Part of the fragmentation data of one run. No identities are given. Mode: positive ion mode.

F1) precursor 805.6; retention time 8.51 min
**INTENSE [above 30% of base peak]** 805.5
**FAINT [below 10%]** 184.1, 242.9, 343.2, 758.8, 773.5, 781.0, 803.3, 803.9, 805.7

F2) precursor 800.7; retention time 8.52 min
**INTENSE [above 30% of base peak]** 174.9, 185.2, 186.2, 227.0, 262.9, 497.3, 534.8, 588.8, 761.3, 800.6

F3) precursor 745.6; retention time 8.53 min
**INTENSE [above 30% of base peak]** 745.5
**FAINT [below 10%]** 159.0, 208.1, 227.0, 300.9, 378.9, 457.7, 502.3, 578.4, 630.4

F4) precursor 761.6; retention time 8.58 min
**INTENSE [above 30% of base peak]** 761.5
**MODERATE [10-30%]** 227.0
**FAINT [below 10%]** 288.9, 407.2, 492.9, 686.8, 758.0, 759.6, 761.6, 761.7

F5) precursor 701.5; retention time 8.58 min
**INTENSE [above 30% of base peak]** 701.5
**MODERATE [10-30%]** 659.3
**FAINT [below 10%]** 227.0, 239.9, 243.9, 350.9, 362.9, 424.9, 430.9, 701.6

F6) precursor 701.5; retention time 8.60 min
**INTENSE [above 30% of base peak]** 701.5
**MODERATE [10-30%]** 226.9, 659.3
**FAINT [below 10%]** 144.0, 158.0, 182.5, 250.1, 399.2, 430.9, 701.8

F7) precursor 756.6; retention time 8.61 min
**INTENSE [above 30% of base peak]** 185.2, 227.0, 756.5
**MODERATE [10-30%]** 184.1, 329.9, 363.1, 418.9, 443.2, 609.9, 698.3

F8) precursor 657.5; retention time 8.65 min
**INTENSE [above 30% of base peak]** 657.5
**FAINT [below 10%]** 143.1, 226.9, 256.2, 267.3, 375.3, 440.3, 518.8, 566.9, 620.4

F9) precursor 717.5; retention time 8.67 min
**INTENSE [above 30% of base peak]** 717.5
**FAINT [below 10%]** 66.1, 186.2, 227.0, 265.1, 294.9, 559.3, 560.8, 655.3, 715.0

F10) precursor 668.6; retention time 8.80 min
**INTENSE [above 30% of base peak]** 159.0, 176.0, 185.2, 201.0, 217.9, 223.9, 226.9, 292.5, 618.8, 668.5

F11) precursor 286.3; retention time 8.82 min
**INTENSE [above 30% of base peak]** 286.3
**MODERATE [10-30%]** 284.3
**FAINT [below 10%]** 90.7, 133.1, 162.8, 197.5, 202.2, 208.3, 284.3, 286.7

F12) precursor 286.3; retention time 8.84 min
**INTENSE [above 30% of base peak]** 284.3, 286.3
**FAINT [below 10%]** 72.0, 143.0, 159.7, 216.2, 220.9, 242.2, 248.4, 268.3

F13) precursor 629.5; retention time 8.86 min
**INTENSE [above 30% of base peak]** 629.4
**FAINT [below 10%]** 172.1, 220.9, 225.2, 226.9, 288.9, 428.9, 471.3, 485.1, 529.3

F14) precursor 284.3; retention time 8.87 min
**INTENSE [above 30% of base peak]** 284.3
**MODERATE [10-30%]** 284.3
**FAINT [below 10%]** 45.5, 113.1, 153.3, 165.1, 200.8, 205.9, 282.3, 282.7

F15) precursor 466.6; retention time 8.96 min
**INTENSE [above 30% of base peak]** 466.5
**FAINT [below 10%]** 143.1, 224.1, 230.0, 242.3, 262.9, 270.3, 359.0, 444.3, 466.3

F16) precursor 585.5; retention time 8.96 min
**INTENSE [above 30% of base peak]** 585.4
**FAINT [below 10%]** 226.1, 339.1, 428.2, 445.2, 469.3, 583.4, 585.3, 585.5, 585.5

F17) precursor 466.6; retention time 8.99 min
**INTENSE [above 30% of base peak]** 466.5
**FAINT [below 10%]** 157.1, 176.0, 247.9, 262.9, 270.3, 273.2, 424.2, 466.3, 466.8

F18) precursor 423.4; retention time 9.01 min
**INTENSE [above 30% of base peak]** 423.3
**MODERATE [10-30%]** 421.2
**FAINT [below 10%]** 147.9, 198.1, 199.1, 219.9, 341.2, 375.3, 386.1, 420.4

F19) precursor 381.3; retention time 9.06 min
**INTENSE [above 30% of base peak]** 379.2, 381.3
**MODERATE [10-30%]** 188.1, 243.9, 255.7, 381.1
**FAINT [below 10%]** 137.1, 314.2, 315.2, 381.2

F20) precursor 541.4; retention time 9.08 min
**INTENSE [above 30% of base peak]** 541.4
**MODERATE [10-30%]** 182.1, 337.9, 477.2, 506.0, 538.7, 539.3
**FAINT [below 10%]** 243.7, 428.8, 445.9

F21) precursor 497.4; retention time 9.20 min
**INTENSE [above 30% of base peak]** 227.0, 494.6, 495.6, 497.3
**MODERATE [10-30%]** 159.0, 495.3, 495.8, 497.5
**FAINT [below 10%]** 427.7, 495.6

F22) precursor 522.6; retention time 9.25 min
**INTENSE [above 30% of base peak]** 522.6
**FAINT [below 10%]** 216.9, 231.2, 261.1, 272.7, 414.8, 456.8, 479.3, 507.3, 522.4

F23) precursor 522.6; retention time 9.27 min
**INTENSE [above 30% of base peak]** 522.6
**MODERATE [10-30%]** 281.1, 288.9, 479.3, 520.6, 522.7
**FAINT [below 10%]** 239.1, 378.3, 489.3, 519.8

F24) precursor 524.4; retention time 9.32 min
**INTENSE [above 30% of base peak]** 522.6, 524.4
**MODERATE [10-30%]** 522.7
**FAINT [below 10%]** 320.9, 351.7, 354.3, 387.1, 453.3, 454.3, 522.4

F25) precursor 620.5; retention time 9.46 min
**INTENSE [above 30% of base peak]** 620.4
**FAINT [below 10%]** 161.1, 254.1, 264.7, 309.3, 371.2, 552.2, 589.9, 593.9, 617.4

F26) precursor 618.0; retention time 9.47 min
**INTENSE [above 30% of base peak]** 175.1, 177.1, 226.9, 388.2, 414.9, 461.3, 593.8, 609.4, 614.9, 617.9

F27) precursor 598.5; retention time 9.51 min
**INTENSE [above 30% of base peak]** 598.4
**MODERATE [10-30%]** 159.0, 227.0, 232.1, 235.1, 587.4, 588.4, 595.3, 596.4
**FAINT [below 10%]** 305.1

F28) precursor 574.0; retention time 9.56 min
**INTENSE [above 30% of base peak]** 172.1, 264.1, 298.2, 301.2, 301.2, 339.3, 474.5, 566.4, 570.8, 573.9

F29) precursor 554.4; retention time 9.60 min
**INTENSE [above 30% of base peak]** 554.4
**FAINT [below 10%]** 131.1, 144.1, 417.7, 421.2, 543.8, 544.9, 551.9, 552.4, 554.8

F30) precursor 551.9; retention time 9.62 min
**INTENSE [above 30% of base peak]** 329.9, 358.3, 375.2, 482.4, 490.4, 504.2, 544.4, 551.6, 551.9, 552.1

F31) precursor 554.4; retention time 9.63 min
**INTENSE [above 30% of base peak]** 554.4
**FAINT [below 10%]** 52.4, 77.3, 188.1, 227.0, 532.9, 543.4, 543.9, 552.9, 554.3

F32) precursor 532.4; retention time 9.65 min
**INTENSE [above 30% of base peak]** 532.4
**MODERATE [10-30%]** 529.4
**FAINT [below 10%]** 137.1, 159.0, 177.1, 467.8, 529.6, 530.4, 530.5, 532.6

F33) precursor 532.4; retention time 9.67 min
**INTENSE [above 30% of base peak]** 532.4
**MODERATE [10-30%]** 530.4
**FAINT [below 10%]** 133.1, 227.0, 395.2, 471.8, 513.4, 522.4, 529.3, 532.3

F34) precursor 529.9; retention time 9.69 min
**INTENSE [above 30% of base peak]** 166.1, 232.1, 257.1, 394.9, 465.0, 468.1, 485.7, 521.4, 527.4, 528.4

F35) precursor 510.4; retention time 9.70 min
**INTENSE [above 30% of base peak]** 508.6, 510.3
**MODERATE [10-30%]** 329.2, 507.3, 510.6, 510.6
**FAINT [below 10%]** 54.1, 101.1, 242.9, 256.3

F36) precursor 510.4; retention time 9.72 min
**INTENSE [above 30% of base peak]** 510.3
**MODERATE [10-30%]** 306.9, 508.6
**FAINT [below 10%]** 85.4, 188.1, 217.1, 225.1, 416.1, 499.4, 510.6

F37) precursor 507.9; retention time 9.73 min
**INTENSE [above 30% of base peak]** 188.0, 232.1, 254.1, 333.2, 373.2, 374.7, 408.7, 466.6, 499.4, 505.3

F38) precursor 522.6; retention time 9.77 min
**INTENSE [above 30% of base peak]** 522.6
**MODERATE [10-30%]** 270.3
**FAINT [below 10%]** 46.0, 257.4, 271.3, 288.9, 388.9, 432.9, 488.8, 520.6

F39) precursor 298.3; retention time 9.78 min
**INTENSE [above 30% of base peak]** 298.3
**MODERATE [10-30%]** 298.4
**FAINT [below 10%]** 102.1, 150.9, 152.9, 176.9, 214.3, 237.1, 255.3, 284.2

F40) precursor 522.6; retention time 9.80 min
**INTENSE [above 30% of base peak]** 522.6
**MODERATE [10-30%]** 456.8
**FAINT [below 10%]** 224.1, 257.2, 270.3, 327.0, 388.8, 454.2, 488.8, 520.6

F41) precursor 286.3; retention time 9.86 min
**INTENSE [above 30% of base peak]** 286.3
**MODERATE [10-30%]** 284.3
**FAINT [below 10%]** 82.9, 103.1, 191.1, 195.7, 201.9, 263.9, 268.3, 284.3

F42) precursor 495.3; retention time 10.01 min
**INTENSE [above 30% of base peak]** 495.3
**MODERATE [10-30%]** 227.0, 495.6
**FAINT [below 10%]** 121.1, 135.9, 159.0, 204.6, 357.9, 492.5, 493.6

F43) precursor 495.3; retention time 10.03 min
**INTENSE [above 30% of base peak]** 495.3
**FAINT [below 10%]** 159.0, 227.0, 288.9, 294.9, 362.9, 492.5, 493.5, 495.6, 495.6

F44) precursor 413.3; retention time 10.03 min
**INTENSE [above 30% of base peak]** 413.3
**MODERATE [10-30%]** 301.1, 410.5
**FAINT [below 10%]** 293.9, 387.7, 396.5, 399.6, 410.8, 411.3, 411.5

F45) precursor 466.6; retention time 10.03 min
**INTENSE [above 30% of base peak]** 466.5
**MODERATE [10-30%]** 466.3
**FAINT [below 10%]** 130.0, 158.1, 167.2, 350.8, 389.4, 463.8, 466.2, 466.6

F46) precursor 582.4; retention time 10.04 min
**INTENSE [above 30% of base peak]** 582.4
**FAINT [below 10%]** 173.1, 214.2, 227.0, 301.7, 358.9, 430.9, 451.4, 547.8, 553.4

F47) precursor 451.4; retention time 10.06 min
**INTENSE [above 30% of base peak]** 451.4
**MODERATE [10-30%]** 413.3
**FAINT [below 10%]** 57.7, 339.2, 365.7, 381.3, 405.8, 413.3, 448.9, 449.2

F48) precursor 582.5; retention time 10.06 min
**INTENSE [above 30% of base peak]** 582.4
**FAINT [below 10%]** 115.1, 227.0, 245.1, 308.9, 352.8, 582.2, 582.5, 582.6, 582.7

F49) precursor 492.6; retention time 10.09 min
**INTENSE [above 30% of base peak]** 489.8, 492.6
**MODERATE [10-30%]** 361.2, 388.2, 399.8, 422.9, 471.8, 474.3, 489.8, 492.3

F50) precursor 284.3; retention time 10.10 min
**INTENSE [above 30% of base peak]** 284.3
**FAINT [below 10%]** 137.9, 142.9, 176.1, 210.2, 236.9, 266.3, 267.3, 284.1, 284.2

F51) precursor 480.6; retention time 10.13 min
**INTENSE [above 30% of base peak]** 480.5
**FAINT [below 10%]** 73.5, 203.9, 235.1, 243.9, 254.3, 284.3, 354.2, 423.3, 461.3

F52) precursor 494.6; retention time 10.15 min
**INTENSE [above 30% of base peak]** 494.6
**MODERATE [10-30%]** 227.0, 492.5
**FAINT [below 10%]** 159.0, 214.2, 220.9, 314.3, 362.9, 460.3, 492.3

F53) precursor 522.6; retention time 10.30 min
**INTENSE [above 30% of base peak]** 522.6
**FAINT [below 10%]** 106.9, 184.9, 189.4, 252.9, 388.2, 397.3, 491.0, 500.8, 520.3

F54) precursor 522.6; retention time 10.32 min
**INTENSE [above 30% of base peak]** 522.6
**MODERATE [10-30%]** 184.9
**FAINT [below 10%]** 96.6, 320.9, 346.8, 388.9, 411.3, 506.5, 520.6, 522.8

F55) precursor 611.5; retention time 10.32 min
**INTENSE [above 30% of base peak]** 611.4
**MODERATE [10-30%]** 576.4
**FAINT [below 10%]** 118.0, 226.9, 235.1, 446.9, 544.9, 545.2, 608.9, 609.1

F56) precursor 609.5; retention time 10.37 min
**INTENSE [above 30% of base peak]** 159.0, 187.1, 200.9, 227.0, 310.3, 320.9, 383.8, 472.9, 576.9, 609.7

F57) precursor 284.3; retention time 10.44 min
**INTENSE [above 30% of base peak]** 284.3
**FAINT [below 10%]** 97.1, 97.4, 138.0, 194.9, 194.9, 236.4, 258.3, 282.3, 284.6

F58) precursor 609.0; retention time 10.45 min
**INTENSE [above 30% of base peak]** 129.0, 214.7, 226.9, 236.7, 258.9, 336.9, 606.7, 607.4, 608.9, 608.9

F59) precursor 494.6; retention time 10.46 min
**INTENSE [above 30% of base peak]** 494.6
**MODERATE [10-30%]** 227.0
**FAINT [below 10%]** 159.0, 242.3, 270.3, 294.9, 327.9, 362.9, 492.6, 494.3

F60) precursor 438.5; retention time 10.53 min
**INTENSE [above 30% of base peak]** 438.5
**FAINT [below 10%]** 147.5, 184.9, 233.9, 242.9, 301.2, 305.0, 347.1, 371.2, 436.5

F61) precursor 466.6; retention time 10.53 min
**INTENSE [above 30% of base peak]** 466.5
**MODERATE [10-30%]** 362.9, 466.3
**FAINT [below 10%]** 163.1, 227.0, 227.9, 258.2, 399.0, 400.8, 466.8

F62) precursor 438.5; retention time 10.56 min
**INTENSE [above 30% of base peak]** 438.5
**FAINT [below 10%]** 214.2, 226.9, 315.1, 371.2, 372.2, 436.2, 438.2, 438.3, 438.6

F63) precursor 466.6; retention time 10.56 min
**INTENSE [above 30% of base peak]** 466.5
**MODERATE [10-30%]** 226.9
**FAINT [below 10%]** 214.3, 244.9, 463.3, 464.3, 464.5, 464.5, 466.3, 466.4

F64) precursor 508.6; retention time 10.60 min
**INTENSE [above 30% of base peak]** 508.5
**FAINT [below 10%]** 257.3, 270.3, 284.3, 285.3, 295.0, 371.2, 388.8, 506.8, 508.6

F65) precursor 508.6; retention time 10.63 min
**INTENSE [above 30% of base peak]** 508.5
**MODERATE [10-30%]** 256.3
**FAINT [below 10%]** 133.1, 178.9, 184.9, 270.3, 295.9, 371.2, 373.1, 506.5

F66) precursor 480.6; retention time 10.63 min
**INTENSE [above 30% of base peak]** 480.5
**FAINT [below 10%]** 111.0, 242.3, 254.6, 344.1, 378.4, 395.6, 441.3, 442.3, 480.4

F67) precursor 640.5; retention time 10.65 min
**INTENSE [above 30% of base peak]** 640.4
**MODERATE [10-30%]** 242.9
**FAINT [below 10%]** 136.1, 272.2, 298.9, 311.3, 430.9, 554.4, 566.9, 640.9

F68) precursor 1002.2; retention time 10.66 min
**INTENSE [above 30% of base peak]** 226.9, 494.6
**MODERATE [10-30%]** 495.6, 496.6
**FAINT [below 10%]** 362.9, 388.8, 445.8, 551.6, 838.9, 914.7

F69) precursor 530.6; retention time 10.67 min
**INTENSE [above 30% of base peak]** 530.5
**MODERATE [10-30%]** 227.0, 530.4
**FAINT [below 10%]** 75.6, 159.0, 201.0, 258.2, 352.8, 527.4, 528.5

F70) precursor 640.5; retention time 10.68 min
**INTENSE [above 30% of base peak]** 640.4
**FAINT [below 10%]** 91.0, 131.2, 227.0, 243.9, 320.2, 439.1, 611.4, 638.5, 640.6

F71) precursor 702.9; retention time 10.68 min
**INTENSE [above 30% of base peak]** 159.0, 227.0, 362.9, 430.9
**MODERATE [10-30%]** 54.2, 91.0, 301.2, 498.9, 566.9, 700.0

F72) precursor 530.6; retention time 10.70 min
**INTENSE [above 30% of base peak]** 227.0, 530.5
**FAINT [below 10%]** 159.0, 210.1, 325.9, 362.9, 430.9, 462.8, 493.8, 528.5

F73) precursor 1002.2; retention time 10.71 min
**INTENSE [above 30% of base peak]** 494.6, 495.6
**MODERATE [10-30%]** 227.0, 362.9, 430.9
**FAINT [below 10%]** 218.9, 388.8, 497.6, 634.9, 647.6

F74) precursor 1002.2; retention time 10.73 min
**INTENSE [above 30% of base peak]** 494.6, 495.6
**MODERATE [10-30%]** 227.0
**FAINT [below 10%]** 159.0, 203.6, 320.9, 388.9, 430.9, 702.9, 932.7

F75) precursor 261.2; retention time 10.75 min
**INTENSE [above 30% of base peak]** 261.1
**MODERATE [10-30%]** 155.8, 259.3
**FAINT [below 10%]** 130.0, 143.1, 179.0, 187.1, 191.0, 259.0, 261.0

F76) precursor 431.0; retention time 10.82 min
**INTENSE [above 30% of base peak]** 227.0
**MODERATE [10-30%]** 159.0, 429.3
**FAINT [below 10%]** 78.0, 228.0, 290.2, 294.9, 362.9, 363.9, 429.3

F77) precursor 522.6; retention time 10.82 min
**INTENSE [above 30% of base peak]** 522.6
**FAINT [below 10%]** 170.8, 184.9, 227.0, 252.9, 270.3, 283.3, 320.9, 456.8, 520.6

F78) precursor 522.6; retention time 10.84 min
**INTENSE [above 30% of base peak]** 522.6
**FAINT [below 10%]** 145.0, 184.9, 270.3, 271.3, 309.7, 320.9, 456.8, 520.6, 522.9

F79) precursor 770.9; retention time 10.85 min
**INTENSE [above 30% of base peak]** 227.0, 498.9
**MODERATE [10-30%]** 159.0, 362.9, 430.9, 499.9, 566.9, 567.9, 634.9, 702.3

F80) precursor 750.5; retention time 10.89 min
**INTENSE [above 30% of base peak]** 709.4, 710.4, 711.4
**MODERATE [10-30%]** 712.4
**FAINT [below 10%]** 693.3, 695.3, 713.4, 750.4

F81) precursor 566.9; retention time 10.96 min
**INTENSE [above 30% of base peak]** 159.0, 227.0, 362.9, 430.9
**MODERATE [10-30%]** 233.0, 294.9, 563.4
**FAINT [below 10%]** 113.0, 499.0, 566.6

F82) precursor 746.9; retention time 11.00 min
**INTENSE [above 30% of base peak]** 709.4
**MODERATE [10-30%]** 710.4, 711.4
**FAINT [below 10%]** 693.3, 694.4

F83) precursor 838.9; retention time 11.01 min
**INTENSE [above 30% of base peak]** 227.0
**MODERATE [10-30%]** 159.0, 229.0, 362.9, 430.9, 431.9, 498.9, 566.9, 634.9, 702.9

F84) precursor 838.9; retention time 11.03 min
**INTENSE [above 30% of base peak]** 227.0, 430.9, 566.9, 702.9
**MODERATE [10-30%]** 159.0, 294.9, 362.9, 498.9, 634.9, 770.9

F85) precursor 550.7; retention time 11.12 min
**INTENSE [above 30% of base peak]** 497.3
**MODERATE [10-30%]** 498.3, 508.5, 550.6, 550.6
**FAINT [below 10%]** 163.0, 226.9, 441.2, 482.2, 548.6

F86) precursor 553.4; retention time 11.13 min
**INTENSE [above 30% of base peak]** 497.3, 498.3
**MODERATE [10-30%]** 553.4
**FAINT [below 10%]** 441.2, 508.5, 509.6, 550.6, 550.6, 551.4, 551.6

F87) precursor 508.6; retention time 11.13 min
**INTENSE [above 30% of base peak]** 508.5
**MODERATE [10-30%]** 256.3
**FAINT [below 10%]** 227.0, 288.1, 334.0, 371.2, 395.2, 486.3, 506.5, 508.3

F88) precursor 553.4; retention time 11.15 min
**INTENSE [above 30% of base peak]** 497.3, 498.3
**MODERATE [10-30%]** 553.4, 553.5
**FAINT [below 10%]** 352.9, 441.2, 509.6, 550.6, 551.4, 551.6

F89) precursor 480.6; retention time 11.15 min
**INTENSE [above 30% of base peak]** 480.5
**FAINT [below 10%]** 171.1, 226.3, 228.0, 244.0, 383.3, 396.9, 441.3, 474.7, 478.3

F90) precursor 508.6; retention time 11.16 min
**INTENSE [above 30% of base peak]** 508.5
**FAINT [below 10%]** 207.0, 257.3, 266.3, 284.3, 313.2, 347.8, 437.1, 505.5, 506.6

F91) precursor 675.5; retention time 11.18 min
**INTENSE [above 30% of base peak]** 675.4
**MODERATE [10-30%]** 68.5, 226.9, 242.9, 297.1, 301.3, 382.3
**FAINT [below 10%]** 371.2, 640.5, 673.4

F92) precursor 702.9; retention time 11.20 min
**INTENSE [above 30% of base peak]** 227.0, 362.9, 430.9, 498.9
**MODERATE [10-30%]** 159.0, 566.9, 670.5, 701.4
**FAINT [below 10%]** 294.9, 567.9

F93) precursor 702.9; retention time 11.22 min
**INTENSE [above 30% of base peak]** 227.0, 362.9, 430.9
**MODERATE [10-30%]** 159.0, 431.9, 498.9, 566.9, 634.9, 669.5, 670.0

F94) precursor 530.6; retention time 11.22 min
**INTENSE [above 30% of base peak]** 227.0, 530.5
**MODERATE [10-30%]** 92.0, 113.5, 159.0, 167.1, 215.4, 430.9
**FAINT [below 10%]** 219.1, 352.9

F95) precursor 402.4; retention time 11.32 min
**INTENSE [above 30% of base peak]** 402.4
**MODERATE [10-30%]** 150.1, 400.3
**FAINT [below 10%]** 105.1, 151.1, 161.6, 227.0, 283.3, 381.7, 402.3

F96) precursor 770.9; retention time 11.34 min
**INTENSE [above 30% of base peak]** 226.9, 362.9, 430.9, 566.9
**MODERATE [10-30%]** 159.0, 294.9, 498.9, 635.9, 770.8
**FAINT [below 10%]** 149.1

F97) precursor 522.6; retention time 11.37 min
**INTENSE [above 30% of base peak]** 522.6
**FAINT [below 10%]** 184.9, 216.9, 270.3, 270.4, 320.9, 413.2, 473.2, 520.6, 522.7

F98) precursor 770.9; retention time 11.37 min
**INTENSE [above 30% of base peak]** 159.0, 226.9, 430.9, 498.9, 566.9
**MODERATE [10-30%]** 260.1, 362.9, 634.9, 702.9, 767.5

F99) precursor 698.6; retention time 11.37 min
**INTENSE [above 30% of base peak]** 226.9, 430.9, 698.5
**MODERATE [10-30%]** 159.0, 362.9, 498.9, 566.9
**FAINT [below 10%]** 311.3, 696.0, 696.7

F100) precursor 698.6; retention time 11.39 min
**INTENSE [above 30% of base peak]** 227.0, 698.5
**MODERATE [10-30%]** 159.0, 430.9, 498.9, 566.9
**FAINT [below 10%]** 362.9, 634.9, 696.5, 696.7

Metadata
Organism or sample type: Cyanobacteria
Instrument: maXis
Preparation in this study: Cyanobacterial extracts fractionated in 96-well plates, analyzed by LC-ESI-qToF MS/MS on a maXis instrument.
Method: LC-ESI-qToF MS/MS, maXis
Title: Cyanobacteria
